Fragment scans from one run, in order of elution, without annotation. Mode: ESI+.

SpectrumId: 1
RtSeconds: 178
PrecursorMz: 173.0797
msms:
  84.958: 999
  149.940: 858
  150.025: 776
  155.115: 341
  162.013: 975

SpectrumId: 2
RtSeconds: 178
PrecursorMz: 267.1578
msms:
  183.091: 309
  199.044: 661
  207.045: 999
  208.081: 617
  209.085: 779
  226.000: 779
  227.934: 191
  236.190: 588
  245.087: 455
  245.948: 823
  249.126: 647
  251.201: 632
  255.930: 691

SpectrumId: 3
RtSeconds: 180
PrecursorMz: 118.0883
msms:
  103.948: 94
  118.086: 999

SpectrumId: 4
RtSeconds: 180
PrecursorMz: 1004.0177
msms:
  84.082: 104
  158.078: 112
  225.102: 146
  392.979: 122
  481.135: 100
  610.847: 110
  660.904: 142
  774.966: 92
  790.017: 77
  844.429: 81
  943.896: 120
  943.980: 999
  945.001: 203
  947.264: 106

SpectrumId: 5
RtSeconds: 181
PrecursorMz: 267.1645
msms:
  95.079: 587
  169.088: 762
  175.156: 876
  191.067: 721
  209.112: 937
  225.057: 505
  227.082: 999
  227.170: 134
  231.141: 577
  233.070: 742
  245.109: 618
  247.168: 907
  249.066: 422
  249.118: 546

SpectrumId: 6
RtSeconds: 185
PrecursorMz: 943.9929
msms:
  184.035: 666
  412.951: 478
  444.946: 521
  480.956: 738
  511.025: 999
  512.074: 926
  526.871: 738
  593.038: 623
  608.719: 565
  626.349: 579
  684.987: 507
  832.892: 738
  832.945: 623
  841.738: 492

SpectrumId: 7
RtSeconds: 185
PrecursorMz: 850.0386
msms:
  228.906: 51
  245.930: 54
  322.923: 56
  369.910: 53
  461.974: 51
  471.975: 59
  484.074: 55
  563.958: 51
  675.971: 90
  676.953: 65
  676.987: 77
  807.993: 999
  808.984: 161
  850.040: 266

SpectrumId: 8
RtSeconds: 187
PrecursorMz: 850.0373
msms:
  245.926: 139
  319.924: 122
  335.972: 130
  382.023: 111
  448.897: 142
  491.966: 117
  566.944: 142
  675.913: 229
  675.975: 427
  807.971: 999
  808.128: 190
  808.981: 220
  809.045: 147
  850.035: 659

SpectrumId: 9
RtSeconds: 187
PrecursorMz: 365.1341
msms:
  115.074: 118
  187.105: 135
  220.942: 155
  249.126: 106
  283.129: 76
  301.079: 78
  301.257: 37
  305.266: 67
  316.958: 149
  324.031: 31
  347.132: 49
  347.177: 106
  363.346: 57
  365.133: 999

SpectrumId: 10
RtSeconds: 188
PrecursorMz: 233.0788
msms:
  105.026: 114
  191.974: 134
  192.952: 114
  192.978: 89
  212.958: 159
  215.082: 156
  216.014: 42
  231.247: 51
  233.080: 999

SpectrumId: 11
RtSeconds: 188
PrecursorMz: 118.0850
msms:
  108.988: 999

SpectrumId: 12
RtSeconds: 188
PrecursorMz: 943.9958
msms:
  166.044: 999
  436.881: 445
  443.906: 517
  446.071: 445
  491.891: 698
  579.323: 265
  616.730: 457
  679.993: 421
  686.043: 409
  689.202: 457
  806.598: 494
  884.527: 253
  905.891: 265
  925.867: 481

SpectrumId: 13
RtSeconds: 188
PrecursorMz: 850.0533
msms:
  248.904: 115
  249.891: 106
  299.950: 143
  309.977: 116
  368.966: 183
  563.995: 134
  675.972: 285
  753.089: 113
  807.910: 157
  807.981: 999
  808.028: 786
  808.982: 254
  809.011: 291
  850.043: 615

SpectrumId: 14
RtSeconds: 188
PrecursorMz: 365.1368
msms:
  149.024: 686
  207.048: 999
  207.101: 492
  243.083: 820
  305.231: 477
  345.196: 701
  349.180: 835

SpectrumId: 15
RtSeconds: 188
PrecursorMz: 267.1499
msms:
  83.091: 678
  109.099: 509
  123.078: 500
  189.120: 651
  191.106: 547
  207.050: 669
  228.206: 424
  237.202: 123
  249.146: 999
  265.110: 396

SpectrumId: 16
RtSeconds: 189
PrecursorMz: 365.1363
msms:
  115.107: 61
  243.109: 44
  251.122: 85
  275.105: 78
  289.268: 75
  303.260: 89
  307.283: 106
  329.169: 58
  361.273: 61
  363.213: 281
  363.307: 63
  365.133: 999

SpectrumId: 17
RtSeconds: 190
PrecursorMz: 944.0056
msms:
  100.955: 137
  182.114: 98
  240.867: 157
  240.938: 103
  336.951: 139
  645.004: 49
  703.032: 196
  733.690: 101
  789.759: 65
  912.054: 83
  930.424: 77
  944.003: 999

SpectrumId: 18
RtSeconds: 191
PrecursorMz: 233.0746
msms:
  177.046: 925
  179.162: 536
  192.914: 999

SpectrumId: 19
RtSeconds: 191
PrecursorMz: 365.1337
msms:
  123.048: 116
  124.021: 57
  164.076: 91
  165.089: 127
  173.204: 89
  279.962: 73
  284.831: 77
  293.178: 88
  307.993: 64
  321.964: 83
  332.203: 70
  343.138: 97
  363.246: 67
  365.139: 999

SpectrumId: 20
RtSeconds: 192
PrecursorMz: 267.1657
msms:
  102.055: 673
  123.084: 575
  135.022: 597
  175.149: 999
  183.054: 575
  196.126: 586
  204.943: 565
  209.124: 586
  225.010: 380
  225.107: 369
  231.211: 304
  245.128: 174
  262.982: 641

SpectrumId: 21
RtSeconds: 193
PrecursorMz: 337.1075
msms:
  215.104: 58
  230.102: 54
  247.077: 75
  301.191: 44
  313.161: 41
  315.050: 30
  320.895: 39
  321.329: 41
  330.254: 61
  331.199: 43
  331.263: 62
  335.198: 50
  335.232: 108
  337.111: 999

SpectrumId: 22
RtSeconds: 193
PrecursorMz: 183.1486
msms:
  98.965: 470
  141.963: 395
  156.148: 999
  159.959: 805
  159.987: 365
  161.966: 328
  165.063: 544
  170.053: 395

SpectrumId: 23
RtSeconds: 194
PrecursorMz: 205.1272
msms:
  120.991: 654
  135.112: 618
  143.012: 725
  143.093: 999
  178.106: 345
  178.134: 892
  197.138: 916

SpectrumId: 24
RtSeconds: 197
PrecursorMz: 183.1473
msms:
  97.967: 554
  141.954: 156
  141.990: 181
  154.170: 181
  156.132: 999
  156.164: 732
  157.137: 151
  159.953: 235
  159.979: 247
  159.999: 190
  160.986: 172
  161.959: 238
  165.145: 166
  177.984: 268

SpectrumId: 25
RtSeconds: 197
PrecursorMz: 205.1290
msms:
  90.976: 69
  120.028: 113
  178.098: 91
  178.130: 97
  179.120: 67
  187.092: 78
  205.129: 999

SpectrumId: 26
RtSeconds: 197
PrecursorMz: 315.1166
msms:
  105.029: 48
  149.061: 999
  150.068: 125
  158.962: 193
  257.111: 137
  267.188: 89
  271.225: 217
  278.192: 125

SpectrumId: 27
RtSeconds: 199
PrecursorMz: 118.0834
msms:
  118.083: 999
  118.120: 410

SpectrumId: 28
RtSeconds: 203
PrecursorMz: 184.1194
msms:
  113.963: 153
  119.081: 267
  125.022: 94
  131.976: 213
  141.960: 198
  156.154: 203
  159.969: 757
  160.991: 213
  161.093: 969
  177.987: 183
  184.123: 999

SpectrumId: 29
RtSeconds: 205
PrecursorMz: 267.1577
msms:
  189.123: 517
  217.189: 749
  221.223: 981
  249.257: 856
  251.932: 963
  265.127: 999

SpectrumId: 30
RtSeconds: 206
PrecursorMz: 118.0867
msms:
  94.036: 113
  118.087: 999

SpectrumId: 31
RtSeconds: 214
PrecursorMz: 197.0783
msms:
  105.070: 129
  115.998: 129
  197.081: 999

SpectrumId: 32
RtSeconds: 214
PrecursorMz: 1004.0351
msms:
  84.091: 235
  207.103: 174
  455.243: 82
  466.990: 180
  467.168: 109
  477.933: 74
  545.923: 115
  709.011: 89
  788.003: 185
  944.012: 999
  945.017: 413
  945.079: 91
  945.926: 82
  946.005: 100

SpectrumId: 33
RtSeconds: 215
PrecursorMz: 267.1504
msms:
  95.092: 291
  191.189: 908
  232.215: 999
  249.143: 745

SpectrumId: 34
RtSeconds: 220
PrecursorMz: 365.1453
msms:
  126.053: 984
  151.108: 771
  195.137: 999
  196.972: 557
  203.101: 542
  339.049: 457
  349.205: 528
  363.239: 457

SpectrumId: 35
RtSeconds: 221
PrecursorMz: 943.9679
msms:
  185.007: 999
  217.047: 556
  328.226: 430
  332.254: 455
  339.071: 594
  406.783: 417
  463.062: 708
  498.895: 569
  508.787: 582
  551.977: 481
  567.249: 367
  577.344: 506
  636.001: 329
  903.039: 417

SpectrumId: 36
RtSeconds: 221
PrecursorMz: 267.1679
msms:
  95.080: 839
  140.119: 666
  157.000: 851
  175.119: 999
  180.184: 592
  207.079: 173
  221.138: 666
  237.233: 826
  244.046: 580
  249.107: 345
  249.155: 530

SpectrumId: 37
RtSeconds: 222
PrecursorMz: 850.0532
msms:
  302.975: 182
  543.974: 232
  563.953: 243
  676.008: 204
  676.102: 206
  696.000: 178
  807.757: 381
  807.925: 364
  808.017: 999
  808.072: 880
  808.129: 254
  808.978: 208
  809.039: 180
  850.047: 514

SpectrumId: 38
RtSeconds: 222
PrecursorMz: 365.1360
msms:
  139.003: 999
  175.092: 835
  175.153: 803
  223.206: 344
  229.025: 754
  289.060: 704
  324.042: 491
  346.308: 639

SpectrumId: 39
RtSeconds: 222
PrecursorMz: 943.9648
msms:
  225.103: 102
  234.087: 134
  253.137: 76
  289.162: 121
  291.105: 72
  369.099: 74
  373.204: 96
  373.252: 91
  408.906: 79
  437.910: 88
  442.834: 71
  513.086: 71
  547.053: 77
  943.966: 999

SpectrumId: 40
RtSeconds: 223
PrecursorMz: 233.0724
msms:
  125.097: 453
  217.107: 919
  231.044: 999

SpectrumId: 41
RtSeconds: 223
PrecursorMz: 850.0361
msms:
  173.126: 122
  317.974: 118
  359.955: 152
  546.166: 129
  563.960: 143
  656.001: 132
  675.983: 141
  807.873: 178
  807.954: 519
  808.022: 999
  808.141: 198
  808.958: 206
  809.018: 242
  850.044: 291

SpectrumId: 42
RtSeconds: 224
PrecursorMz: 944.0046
msms:
  183.118: 79
  187.084: 106
  221.071: 110
  283.121: 52
  315.915: 74
  329.234: 92
  444.751: 84
  482.953: 72
  502.253: 54
  517.068: 97
  727.638: 93
  743.013: 93
  789.941: 57
  943.991: 999

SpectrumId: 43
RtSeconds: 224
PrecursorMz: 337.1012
msms:
  80.944: 735
  107.091: 999
  153.028: 882
  161.047: 720
  162.125: 676
  193.051: 588
  218.023: 823
  329.180: 720
  331.226: 705
  332.222: 749
  333.176: 661
  334.998: 794
  335.104: 617
  335.207: 603

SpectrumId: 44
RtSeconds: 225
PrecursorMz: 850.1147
msms:
  233.070: 119
  233.962: 130
  258.980: 98
  291.918: 104
  328.965: 122
  429.939: 101
  451.925: 125
  480.017: 141
  675.964: 291
  807.976: 999
  808.025: 823
  808.107: 164
  808.960: 142
  808.994: 164

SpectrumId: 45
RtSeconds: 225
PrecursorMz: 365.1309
msms:
  83.023: 460
  155.043: 171
  177.073: 815
  251.199: 999
  283.147: 447
  301.954: 657
  337.114: 525
  338.229: 263
  343.202: 789
  347.007: 434
  360.262: 775
  363.122: 460

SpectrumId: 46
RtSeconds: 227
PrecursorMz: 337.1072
msms:
  91.062: 34
  123.085: 53
  135.016: 34
  147.928: 34
  201.992: 33
  227.836: 37
  233.153: 30
  254.967: 44
  267.133: 39
  314.142: 40
  331.237: 36
  335.139: 32
  335.236: 46
  337.112: 999

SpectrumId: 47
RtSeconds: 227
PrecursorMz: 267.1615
msms:
  83.065: 714
  161.123: 892
  207.089: 785
  209.104: 999
  216.012: 892
  221.116: 945
  221.147: 589
  227.100: 910
  231.108: 981
  265.146: 660

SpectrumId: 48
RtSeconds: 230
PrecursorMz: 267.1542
msms:
  111.020: 478
  123.083: 999
  153.093: 839
  197.145: 883
  207.151: 695
  211.001: 391
  219.212: 724
  225.137: 651
  233.233: 955

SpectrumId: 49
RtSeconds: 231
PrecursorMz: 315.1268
msms:
  105.030: 166
  123.108: 95
  129.090: 316
  149.059: 999
  149.088: 229
  150.066: 233
  194.948: 142
  240.119: 209
  246.971: 170
  268.268: 130
  275.078: 154
  294.023: 249
  297.010: 292
  299.270: 237

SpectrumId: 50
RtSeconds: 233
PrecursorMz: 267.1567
msms:
  138.977: 802
  163.088: 618
  179.105: 973
  192.154: 854
  205.165: 920
  207.132: 513
  209.082: 999
  250.214: 762
  265.097: 591

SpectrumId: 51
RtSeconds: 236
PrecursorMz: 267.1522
msms:
  85.109: 540
  95.085: 632
  115.038: 531
  125.019: 440
  137.068: 431
  154.960: 458
  183.145: 513
  197.094: 568
  210.120: 660
  225.019: 486
  225.100: 440
  227.205: 999
  233.228: 495
  245.110: 486

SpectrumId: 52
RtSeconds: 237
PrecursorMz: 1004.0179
msms:
  193.043: 213
  281.135: 264
  307.175: 179
  308.903: 238
  319.192: 170
  564.831: 204
  580.968: 213
  723.778: 174
  789.935: 170
  943.924: 680
  944.001: 999
  944.141: 183
  944.910: 242
  944.984: 944

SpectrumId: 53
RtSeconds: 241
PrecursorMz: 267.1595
msms:
  121.101: 162
  155.110: 191
  169.045: 154
  209.065: 105
  209.127: 129
  248.030: 172
  264.043: 124
  265.136: 40
  267.162: 999

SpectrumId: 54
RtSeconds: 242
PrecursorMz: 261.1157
msms:
  91.056: 348
  95.101: 840
  99.090: 999
  120.105: 622
  120.984: 724
  167.976: 507
  179.966: 912
  225.134: 217
  225.158: 579
  226.162: 463
  258.171: 710

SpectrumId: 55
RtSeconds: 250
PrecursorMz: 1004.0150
msms:
  198.122: 133
  233.080: 105
  277.183: 216
  295.176: 153
  314.905: 188
  388.964: 83
  395.905: 83
  439.094: 196
  492.949: 130
  610.247: 78
  647.206: 100
  694.153: 80
  943.986: 999
  944.979: 158

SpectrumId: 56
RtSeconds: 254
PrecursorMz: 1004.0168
msms:
  179.064: 130
  219.136: 103
  255.159: 115
  277.168: 155
  341.070: 130
  347.237: 103
  432.806: 182
  483.205: 105
  727.735: 105
  775.257: 105
  909.069: 144
  943.982: 999
  945.247: 139
  945.974: 150

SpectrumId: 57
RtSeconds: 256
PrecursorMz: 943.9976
msms:
  173.126: 579
  249.116: 695
  320.121: 999
  337.243: 810
  354.957: 695
  507.325: 492
  582.937: 478
  729.992: 593
  839.301: 565
  882.387: 623
  884.901: 289
  898.440: 362
  913.070: 724
  930.518: 362

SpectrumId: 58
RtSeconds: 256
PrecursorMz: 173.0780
msms:
  90.903: 239
  97.062: 49
  149.935: 211
  173.077: 999

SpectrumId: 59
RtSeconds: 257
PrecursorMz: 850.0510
msms:
  162.040: 69
  227.939: 74
  236.970: 61
  248.936: 80
  359.946: 73
  431.953: 78
  451.954: 68
  572.086: 59
  675.980: 187
  695.991: 60
  808.016: 999
  809.012: 233
  811.026: 69
  850.062: 435

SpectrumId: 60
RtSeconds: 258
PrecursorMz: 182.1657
msms:
  97.966: 303
  113.965: 426
  123.080: 220
  141.959: 53
  155.068: 303
  158.970: 87
  159.969: 999
  165.087: 160
  177.990: 250
  182.162: 260

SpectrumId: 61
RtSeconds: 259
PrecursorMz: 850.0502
msms:
  245.941: 106
  247.934: 95
  249.903: 66
  279.956: 74
  319.942: 138
  440.011: 125
  543.950: 69
  563.971: 143
  655.970: 95
  675.975: 173
  772.042: 71
  808.002: 999
  809.016: 275
  850.055: 457

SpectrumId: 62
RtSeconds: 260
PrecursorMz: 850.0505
msms:
  171.118: 65
  237.957: 74
  245.945: 85
  257.933: 122
  277.954: 84
  320.924: 75
  339.941: 82
  388.992: 89
  431.944: 150
  494.976: 68
  675.962: 104
  694.028: 74
  808.001: 999
  808.988: 202

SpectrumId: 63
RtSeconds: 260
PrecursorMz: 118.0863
msms:
  117.048: 101
  117.959: 250
  118.034: 176
  118.086: 999
  118.122: 266

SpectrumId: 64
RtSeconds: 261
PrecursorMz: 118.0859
msms:
  77.033: 183
  118.087: 999

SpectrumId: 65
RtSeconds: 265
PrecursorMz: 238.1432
msms:
  95.088: 327
  123.114: 287
  163.077: 229
  178.055: 239
  178.123: 999
  214.028: 307
  233.036: 292

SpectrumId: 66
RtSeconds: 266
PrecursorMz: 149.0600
msms:
  148.067: 180
  148.232: 45
  148.969: 215
  149.059: 999
  149.398: 84

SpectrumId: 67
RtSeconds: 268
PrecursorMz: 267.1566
msms:
  113.062: 204
  171.061: 265
  191.005: 271
  230.999: 100
  235.092: 134
  237.233: 253
  238.914: 149
  245.961: 213
  249.150: 125
  250.156: 192
  267.155: 999

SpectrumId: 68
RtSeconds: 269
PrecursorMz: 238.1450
msms:
  83.080: 94
  109.100: 192
  117.100: 148
  121.099: 51
  153.089: 101
  163.078: 344
  177.050: 235
  178.126: 999
  192.182: 159
  216.012: 199
  219.226: 221
  221.082: 163
  221.129: 91
  221.153: 315

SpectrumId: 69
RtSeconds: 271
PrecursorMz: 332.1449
msms:
  105.028: 230
  149.060: 999
  149.185: 52
  150.068: 133
  183.126: 338
  217.122: 258
  275.022: 262
  286.100: 145
  286.972: 193
  297.251: 137
  299.250: 270
  307.210: 121
  326.899: 169
  330.270: 177

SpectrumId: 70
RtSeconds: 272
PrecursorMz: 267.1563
msms:
  167.051: 127
  168.113: 103
  179.088: 55
  183.098: 82
  221.216: 44
  225.156: 87
  249.111: 85
  251.216: 114
  267.155: 999

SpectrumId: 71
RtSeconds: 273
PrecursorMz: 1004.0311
msms:
  86.101: 190
  161.033: 146
  269.138: 151
  357.923: 140
  403.103: 140
  509.001: 234
  554.798: 135
  684.466: 130
  703.172: 140
  868.460: 130
  943.927: 304
  943.990: 999
  945.001: 242
  946.007: 177

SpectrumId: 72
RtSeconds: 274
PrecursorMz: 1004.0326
msms:
  226.112: 212
  239.090: 220
  370.722: 197
  541.029: 185
  622.018: 189
  664.781: 208
  804.894: 208
  872.870: 193
  943.904: 315
  943.984: 861
  944.030: 999
  944.986: 291
  946.981: 205
  983.818: 189

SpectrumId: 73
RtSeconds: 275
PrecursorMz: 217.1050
msms:
  95.047: 145
  113.970: 200
  131.973: 137
  137.071: 243
  139.115: 127
  157.049: 190
  217.105: 999

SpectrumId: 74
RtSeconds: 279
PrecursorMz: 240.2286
msms:
  95.084: 999
  105.033: 237
  109.102: 329
  117.087: 243
  125.131: 500
  143.098: 447
  153.137: 230
  179.072: 322
  198.014: 506
  200.193: 302
  215.988: 375
  217.012: 414
  224.170: 296
  232.044: 493

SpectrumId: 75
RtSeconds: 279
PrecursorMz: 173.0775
msms:
  92.057: 176
  125.969: 148
  150.011: 181
  173.081: 999

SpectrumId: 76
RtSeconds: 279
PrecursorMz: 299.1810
msms:
  185.141: 299
  188.104: 214
  199.071: 363
  206.991: 422
  222.229: 299
  239.243: 823
  253.112: 331
  257.246: 999
  275.263: 166
  283.169: 262
  297.235: 278

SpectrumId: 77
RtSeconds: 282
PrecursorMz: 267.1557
msms:
  97.098: 101
  157.091: 159
  185.190: 149
  197.084: 91
  221.192: 122
  223.129: 159
  239.151: 169
  249.143: 310
  252.118: 54
  267.159: 999

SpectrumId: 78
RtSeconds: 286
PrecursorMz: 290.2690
msms:
  107.067: 75
  182.085: 50
  182.969: 99
  209.041: 94
  242.253: 235
  243.027: 77
  245.145: 63
  255.125: 63
  273.129: 87
  281.178: 52
  290.273: 999

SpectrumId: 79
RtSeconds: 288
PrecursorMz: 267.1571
msms:
  167.141: 243
  181.161: 157
  209.088: 255
  209.121: 132
  249.126: 169
  250.163: 89
  251.233: 160
  265.166: 178
  267.156: 999

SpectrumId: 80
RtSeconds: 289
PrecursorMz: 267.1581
msms:
  84.044: 90
  97.107: 118
  179.009: 114
  205.132: 107
  223.135: 90
  228.058: 99
  244.984: 44
  267.156: 999

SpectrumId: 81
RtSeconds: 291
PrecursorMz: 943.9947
msms:
  343.103: 55
  441.945: 96
  454.105: 55
  457.280: 50
  515.246: 95
  522.316: 60
  588.989: 41
  693.365: 50
  828.901: 57
  902.938: 55
  919.974: 49
  923.003: 44
  940.066: 41
  943.982: 999

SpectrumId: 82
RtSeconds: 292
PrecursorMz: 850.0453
msms:
  227.939: 79
  245.936: 57
  300.916: 66
  317.938: 73
  329.988: 68
  359.951: 61
  449.001: 71
  543.970: 77
  569.811: 57
  675.987: 247
  676.998: 102
  807.996: 999
  809.006: 204
  850.040: 601

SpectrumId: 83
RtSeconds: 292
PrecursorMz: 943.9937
msms:
  279.119: 70
  330.935: 114
  467.050: 88
  477.209: 139
  495.266: 72
  539.959: 60
  624.980: 86
  695.295: 67
  732.994: 39
  773.314: 60
  844.740: 172
  918.045: 70
  919.758: 84
  943.991: 999

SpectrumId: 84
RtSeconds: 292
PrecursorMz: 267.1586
msms:
  135.964: 52
  163.106: 99
  187.078: 76
  203.145: 133
  210.151: 125
  221.190: 135
  233.074: 80
  237.229: 64
  245.063: 121
  251.166: 92
  267.162: 999

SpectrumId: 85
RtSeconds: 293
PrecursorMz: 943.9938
msms:
  231.040: 77
  239.105: 108
  293.031: 70
  449.112: 67
  475.012: 54
  673.986: 112
  680.019: 99
  733.003: 63
  743.850: 104
  758.992: 104
  805.390: 32
  849.182: 40
  926.782: 67
  943.980: 999

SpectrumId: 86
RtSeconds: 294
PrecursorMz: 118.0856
msms:
  76.041: 82
  100.079: 125
  118.088: 999

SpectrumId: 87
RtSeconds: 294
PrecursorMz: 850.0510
msms:
  175.991: 93
  267.975: 74
  319.929: 120
  359.952: 166
  391.945: 92
  451.965: 103
  563.971: 102
  585.016: 93
  655.978: 157
  675.981: 145
  808.000: 999
  808.999: 386
  810.031: 81
  850.043: 441

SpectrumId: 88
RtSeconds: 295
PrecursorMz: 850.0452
msms:
  173.992: 112
  225.127: 107
  227.931: 120
  355.969: 102
  440.973: 109
  451.957: 141
  563.976: 196
  655.976: 96
  657.315: 97
  675.969: 133
  695.973: 162
  808.005: 999
  808.995: 375
  850.038: 696

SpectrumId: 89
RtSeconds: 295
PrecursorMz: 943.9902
msms:
  175.098: 102
  190.050: 113
  237.152: 95
  267.125: 71
  294.845: 79
  335.031: 76
  551.028: 72
  569.883: 85
  624.870: 104
  644.039: 102
  648.992: 90
  820.149: 118
  848.932: 71
  943.997: 999

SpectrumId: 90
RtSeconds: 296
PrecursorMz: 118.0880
msms:
  116.971: 116
  117.946: 83
  118.088: 999
  118.409: 44

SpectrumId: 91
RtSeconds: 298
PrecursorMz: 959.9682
msms:
  221.119: 199
  226.906: 281
  229.916: 294
  325.768: 372
  342.964: 225
  467.314: 190
  483.879: 234
  491.019: 208
  545.943: 234
  553.063: 199
  825.953: 359
  957.971: 420
  958.038: 238
  959.962: 999

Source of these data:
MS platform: maXis
Run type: blank
Study: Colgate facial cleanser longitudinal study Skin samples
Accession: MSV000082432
